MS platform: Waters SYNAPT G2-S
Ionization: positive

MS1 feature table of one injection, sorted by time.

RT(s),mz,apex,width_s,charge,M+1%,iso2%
687,161.107,3.2e2,152,-,-,-
687,844.774,3.1e2,31,-,-,-
687,122.071,2.5e2,48,-,-,-
687,138.092,2.4e2,28,-,-,-
687,357.115,1.7e2,51,-,-,-
692,702.863,4.7e2,35,-,-,-
692,337.234,4.3e2,23,-,-,-
692,190.109,3.9e2,40,-,-,-
692,305.155,3.9e2,208,-,-,-
692,329.228,3.6e2,120,-,-,-
692,345.184,2.8e2,23,-,-,-
695,179.063,1.3e3,240,-,-,-
695,331.208,8.3e2,165,-,-,-
695,405.172,7.9e2,68,-,-,-
695,786.819,5.8e2,99,-,-,-
695,691.481,5.1e2,28,-,-,-
695,347.129,3.9e2,221,-,-,-
695,471.288,3.6e2,16,-,-,-
695,180.113,3.4e2,112,-,-,-
695,834.734,2.6e2,53,-,-,-
700,174.127,1.1e3,257,-,-,-
700,274.169,7.0e2,72,-,-,-
700,130.065,5.3e2,147,-,-,-
700,313.161,4.5e2,48,-,-,-
700,245.138,4.0e2,33,-,-,-
700,520.817,3.5e2,84,-,-,-
700,273.130,3.1e2,157,-,-,-
700,376.216,2.7e2,89,-,-,-
700,745.593,2.3e2,44,-,-,-
703,261.130,1.3e3,228,-,-,-
703,677.438,8.0e2,31,-,-,-
703,373.119,7.0e2,44,-,-,-
703,178.134,5.0e2,153,-,-,-
703,614.810,4.3e2,152,-,-,-
703,182.189,4.0e2,117,-,-,-
703,666.810,4.0e2,36,-,-,-
703,167.117,3.6e2,129,-,-,-
703,257.099,2.7e2,116,-,-,-
703,166.134,2.6e2,40,-,-,-
703,637.955,2.5e2,23,-,-,-
708,357.145,1.3e3,41,-,-,-
708,640.438,1.0e3,15,-,-,-
708,779.146,8.8e2,53,1,77,67
708,759.219,6.2e2,33,1,75,-
708,758.216,5.8e2,36,-,-,-
708,244.923,5.2e2,140,-,-,-
708,382.315,4.7e2,120,-,-,-
708,421.145,4.1e2,112,-,-,-
708,329.190,3.6e2,48,-,-,-
708,352.102,3.4e2,116,-,-,-
708,241.177,3.2e2,56,-,-,-
708,343.170,3.1e2,99,-,-,-
708,214.113,3.0e2,31,-,-,-
708,120.081,2.6e2,60,-,-,-
708,195.111,1.8e2,53,-,-,-
712,243.120,1.2e3,240,-,-,-
712,498.898,7.8e2,155,-,-,-
712,414.270,5.5e2,44,-,-,-
712,151.123,4.4e2,230,-,-,-
712,191.129,4.1e2,125,-,-,-
712,153.102,4.0e2,208,-,-,-
712,350.257,3.9e2,28,-,-,-
712,803.649,3.7e2,152,-,-,-
712,677.473,3.7e2,33,-,-,-
712,206.189,2.9e2,76,-,-,-
712,642.815,2.8e2,76,-,-,-
712,302.163,2.8e2,31,-,-,-
712,220.114,2.7e2,44,-,-,-
712,358.840,2.4e2,25,-,-,-
712,631.111,2.3e2,56,-,-,-
715,335.130,5.3e2,28,-,-,-
715,286.951,4.2e2,116,-,-,-
715,449.198,4.0e2,100,-,-,-
715,818.771,4.0e2,117,-,-,-
715,287.146,3.8e2,81,-,-,-
715,130.159,3.6e2,68,-,-,-
715,302.078,3.5e2,88,-,-,-
715,464.857,2.8e2,33,-,-,-
715,231.250,2.2e2,41,-,-,-
715,184.980,2.2e2,43,-,-,-
720,258.278,6.4e2,60,-,-,-
720,289.125,6.4e2,92,-,-,-
720,126.078,4.0e2,31,-,-,-
720,343.173,3.8e2,76,-,-,-
720,719.536,3.5e2,51,-,-,-
720,358.149,3.4e2,23,-,-,-
720,180.100,2.8e2,44,-,-,-
720,271.116,2.7e2,56,-,-,-
720,614.802,2.6e2,33,-,-,-
720,152.108,2.5e2,33,-,-,-
720,100.076,2.0e2,35,-,-,-
720,376.256,1.8e2,33,-,-,-
723,201.073,1.3e3,245,1,15,-
723,301.161,1.1e3,152,-,-,-
723,109.076,9.4e2,225,-,-,-
723,469.326,6.8e2,25,-,-,-
723,227.126,4.2e2,88,-,-,-
723,148.112,4.2e2,127,-,-,-
723,360.361,3.7e2,89,-,-,-
723,280.096,3.4e2,132,-,-,-
